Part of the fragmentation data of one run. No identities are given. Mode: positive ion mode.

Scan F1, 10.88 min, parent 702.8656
Big peaks: m/z 226.952
Mid-size peaks: m/z 158.968 / 362.924
Small peaks: m/z 135.001 / 158.930 / 184.068 / 227.945 / 294.918 / 362.857

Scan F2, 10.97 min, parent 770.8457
Big peaks: m/z 158.967 / 226.953
Mid-size peaks: m/z 184.073 / 294.948 / 362.921
Small peaks: m/z 176.984 / 185.076 / 222.228 / 430.897

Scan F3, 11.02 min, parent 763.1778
Big peaks: m/z 184.076 / 763.176
Mid-size peaks: m/z 216.927 / 226.950 / 239.100 / 299.063 / 300.068 / 301.064 / 352.880
Small peaks: m/z 167.065 / 200.956 / 225.042 / 243.089 / 270.983 / 298.966 / 301.022 / 359.080 / 360.027 / 361.018 / 415.029 / 417.042 / 694.988

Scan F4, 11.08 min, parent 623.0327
Big peaks: m/z 477.992 / 540.004 / 623.041
Mid-size peaks: m/z 158.961 / 226.951 / 254.224 / 270.939 / 286.990 / 311.282 / 351.969 / 393.960 / 413.991 / 415.984 / 416.969 / 419.025 / 455.989 / 477.972 / 541.012 / 557.999

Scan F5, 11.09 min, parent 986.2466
Big peaks: m/z 986.240
Mid-size peaks: m/z 226.955 / 239.098 / 241.098 / 299.067 / 357.075 / 359.023 / 782.566 / 783.578 / 853.739
Small peaks: m/z 158.969 / 299.041 / 301.061 / 355.049 / 356.073 / 361.027 / 417.035 / 429.080 / 431.072 / 723.494 / 785.624 / 850.542

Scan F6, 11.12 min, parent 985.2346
Big peaks: m/z 985.238
Mid-size peaks: m/z 299.061 / 300.067 / 359.024
Small peaks: m/z 146.984 / 167.062 / 221.084 / 225.047 / 239.093 / 241.094 / 281.051 / 301.017 / 301.062 / 355.066 / 356.063 / 357.075 / 360.028 / 415.030 / 429.078 / 430.087 / 431.080 / 782.548

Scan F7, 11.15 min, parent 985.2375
Big peaks: m/z 985.234
Mid-size peaks: m/z 299.066
Small peaks: m/z 167.057 / 225.047 / 227.040 / 239.094 / 240.096 / 241.092 / 281.049 / 300.060 / 301.067 / 355.072 / 356.070 / 357.069 / 359.028 / 360.032 / 361.025 / 415.040 / 417.035 / 429.084 / 430.087 / 431.092

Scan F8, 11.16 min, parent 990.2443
Big peaks: m/z 986.239 / 987.234 / 988.241
Mid-size peaks: m/z 990.236
Small peaks: m/z 146.994 / 167.061 / 226.956 / 356.056 / 359.014 / 430.922 / 724.445 / 782.583 / 783.526 / 853.716 / 854.752 / 985.161 / 985.226 / 986.010 / 986.658 / 986.946 / 987.029 / 987.951

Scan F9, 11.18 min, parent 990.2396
Big peaks: m/z 986.238 / 987.234 / 988.234
Mid-size peaks: m/z 990.230
Small peaks: m/z 167.070 / 175.068 / 226.949 / 242.057 / 600.543 / 782.555 / 783.575 / 853.736 / 854.741 / 867.739 / 959.433 / 985.247 / 985.831 / 986.058 / 986.889 / 987.874 / 988.017 / 988.425

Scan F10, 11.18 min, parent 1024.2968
Big peaks: m/z 167.060 / 239.096 / 299.056 / 355.067 / 359.032 / 429.086
Mid-size peaks: m/z 225.046 / 240.099 / 281.053 / 285.014 / 300.059 / 301.045 / 301.069 / 356.068 / 357.057 / 360.032 / 373.087 / 415.030 / 416.028 / 417.037 / 430.089 / 503.102

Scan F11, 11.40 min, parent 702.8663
Big peaks: m/z 226.954
Mid-size peaks: m/z 158.966 / 362.913
Small peaks: m/z 294.940 / 362.832

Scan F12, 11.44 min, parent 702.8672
Big peaks: m/z 226.953
Mid-size peaks: m/z 158.969 / 294.941
Small peaks: m/z 135.006 / 158.882 / 158.941 / 227.953 / 362.939 / 632.335

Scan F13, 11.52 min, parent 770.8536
Big peaks: m/z 226.953
Mid-size peaks: m/z 158.969 / 184.075 / 362.909 / 362.936 / 430.923
Small peaks: m/z 158.013 / 200.943 / 375.148 / 582.981 / 706.626

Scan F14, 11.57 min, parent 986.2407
Big peaks: m/z 986.240
Mid-size peaks: m/z 239.099
Small peaks: m/z 226.942 / 240.105 / 241.092 / 295.101 / 299.052 / 300.059 / 301.057 / 355.059 / 357.063 / 359.030 / 360.028 / 361.027 / 362.016 / 417.031 / 429.094 / 430.092 / 431.090 / 782.593 / 853.677 / 854.712

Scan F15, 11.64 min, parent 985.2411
Big peaks: m/z 985.240
Mid-size peaks: m/z 167.064 / 239.099 / 299.064 / 300.059 / 355.070 / 356.068 / 359.019 / 360.022 / 429.082
Small peaks: m/z 225.047 / 226.053 / 240.090 / 241.100 / 301.061 / 361.010 / 361.027 / 415.044 / 430.088 / 431.093 / 504.106 / 782.567

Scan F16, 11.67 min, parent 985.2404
Big peaks: m/z 985.234
Mid-size peaks: m/z 167.059 / 239.097 / 240.097 / 299.063 / 355.069 / 359.030
Small peaks: m/z 146.988 / 225.033 / 226.054 / 241.104 / 300.059 / 301.067 / 357.061 / 360.031 / 361.028 / 370.119 / 415.031 / 417.036 / 429.061 / 429.096 / 430.083

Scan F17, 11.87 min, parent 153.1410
Big peaks: m/z 153.141
Mid-size peaks: m/z 125.111
Small peaks: m/z 96.090 / 97.087 / 138.119

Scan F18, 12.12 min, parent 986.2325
Big peaks: m/z 986.225
Mid-size peaks: m/z 158.965 / 226.957 / 243.940 / 782.571 / 783.557
Small peaks: m/z 146.984 / 167.051 / 200.947 / 216.921 / 218.917 / 239.098 / 300.044 / 356.061 / 357.071 / 361.020 / 362.918 / 490.877 / 505.869 / 644.898 / 724.493 / 846.591

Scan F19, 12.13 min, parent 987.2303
Big peaks: m/z 985.230 / 987.237
Mid-size peaks: m/z 158.960 / 226.953 / 243.947 / 782.570
Small peaks: m/z 146.985 / 239.089 / 294.939 / 311.927 / 336.934 / 352.881 / 354.898 / 362.915 / 379.908 / 404.934 / 420.891 / 599.497 / 783.585 / 853.703 / 984.933 / 985.053

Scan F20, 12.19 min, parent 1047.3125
Big peaks: m/z 226.954 / 430.914
Mid-size peaks: m/z 146.983 / 158.971 / 294.940 / 336.903 / 362.933 / 368.897 / 404.922 / 472.910 / 498.903 / 566.873 / 702.859 / 723.493
Small peaks: m/z 135.007 / 164.925 / 431.919 / 540.880 / 573.815 / 782.519 / 782.578 / 808.550

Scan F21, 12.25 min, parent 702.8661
Big peaks: m/z 226.953
Mid-size peaks: m/z 158.968 / 362.925
Small peaks: m/z 200.958 / 227.956 / 228.957 / 294.940 / 430.845 / 430.915

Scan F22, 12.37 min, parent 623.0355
Big peaks: m/z 477.988 / 540.008 / 558.019 / 623.035
Mid-size peaks: m/z 287.953 / 289.945 / 291.940 / 331.939 / 351.956 / 393.968 / 413.979 / 415.961 / 455.988 / 475.996 / 541.009
Small peaks: m/z 247.940 / 269.932 / 329.967 / 352.942 / 353.967 / 457.990 / 559.010

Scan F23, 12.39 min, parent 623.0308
Big peaks: m/z 393.971 / 477.991 / 540.006 / 623.036
Mid-size peaks: m/z 289.940 / 331.954 / 351.961 / 413.974 / 415.976 / 455.985 / 475.938 / 475.988 / 540.994 / 558.018
Small peaks: m/z 204.977 / 291.941 / 329.963 / 333.959 / 353.958 / 373.967 / 391.974 / 457.977

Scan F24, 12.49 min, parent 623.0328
Big peaks: m/z 477.988 / 540.003 / 558.018 / 623.031
Mid-size peaks: m/z 289.945 / 331.954 / 351.960 / 353.952 / 393.969 / 413.977 / 415.968 / 455.989 / 475.989 / 541.004
Small peaks: m/z 204.980 / 247.934 / 287.946 / 291.938 / 309.949 / 311.944 / 373.962 / 457.983

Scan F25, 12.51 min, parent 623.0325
Big peaks: m/z 477.987 / 540.005 / 558.016 / 623.027
Mid-size peaks: m/z 289.949 / 331.951 / 351.962 / 393.967 / 413.978 / 415.974 / 455.984 / 457.980 / 475.995 / 541.012
Small peaks: m/z 204.976 / 269.941 / 287.942 / 291.941 / 329.957 / 349.966 / 353.952 / 559.017

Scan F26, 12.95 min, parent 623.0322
Big peaks: m/z 477.990 / 540.006 / 623.032
Mid-size peaks: m/z 289.943 / 331.956 / 351.961 / 393.969 / 413.978 / 415.971 / 455.988 / 475.995 / 541.011 / 558.018
Small peaks: m/z 269.939 / 287.944 / 290.931 / 291.938 / 329.959 / 353.959 / 373.964 / 457.981 / 478.996

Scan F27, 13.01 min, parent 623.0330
Big peaks: m/z 477.990 / 540.008 / 623.032
Mid-size peaks: m/z 331.954 / 393.970 / 413.978 / 415.973 / 455.989 / 475.993 / 541.010 / 558.017
Small peaks: m/z 269.937 / 287.942 / 289.941 / 290.926 / 291.940 / 333.950 / 351.959 / 353.954 / 373.969 / 457.979 / 478.989

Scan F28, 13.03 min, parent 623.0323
Big peaks: m/z 477.989 / 540.005 / 623.033
Mid-size peaks: m/z 331.952 / 351.958 / 393.972 / 413.978 / 415.972 / 455.986 / 475.994 / 541.008 / 558.018
Small peaks: m/z 269.935 / 289.948 / 290.925 / 329.959 / 333.953 / 353.959 / 395.968 / 416.960 / 457.983 / 478.988

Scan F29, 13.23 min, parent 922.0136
Big peaks: m/z 922.004
Mid-size peaks: m/z 301.094 / 301.152 / 622.027
Small peaks: m/z 285.070 / 302.143 / 341.171

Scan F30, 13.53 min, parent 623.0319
Big peaks: m/z 477.987 / 540.007 / 558.018 / 623.031
Mid-size peaks: m/z 331.953 / 351.959 / 393.972 / 413.978 / 415.973 / 455.987 / 475.994 / 541.010
Small peaks: m/z 269.938 / 289.940 / 290.929 / 291.939 / 333.946 / 352.946 / 353.957 / 457.982 / 478.979 / 559.023

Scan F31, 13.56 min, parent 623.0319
Big peaks: m/z 477.988 / 540.006 / 623.033
Mid-size peaks: m/z 331.956 / 351.960 / 393.970 / 413.977 / 415.973 / 455.987 / 475.994 / 541.008 / 558.018
Small peaks: m/z 269.943 / 287.951 / 289.943 / 290.926 / 291.942 / 353.953 / 373.967 / 395.962 / 457.980 / 478.981

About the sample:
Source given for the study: animalia
Mass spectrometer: maXis
Preparation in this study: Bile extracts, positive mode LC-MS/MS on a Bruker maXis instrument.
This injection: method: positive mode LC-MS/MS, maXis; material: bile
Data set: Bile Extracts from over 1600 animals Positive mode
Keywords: Bile Acids, Animals, Bile Salts
Accession: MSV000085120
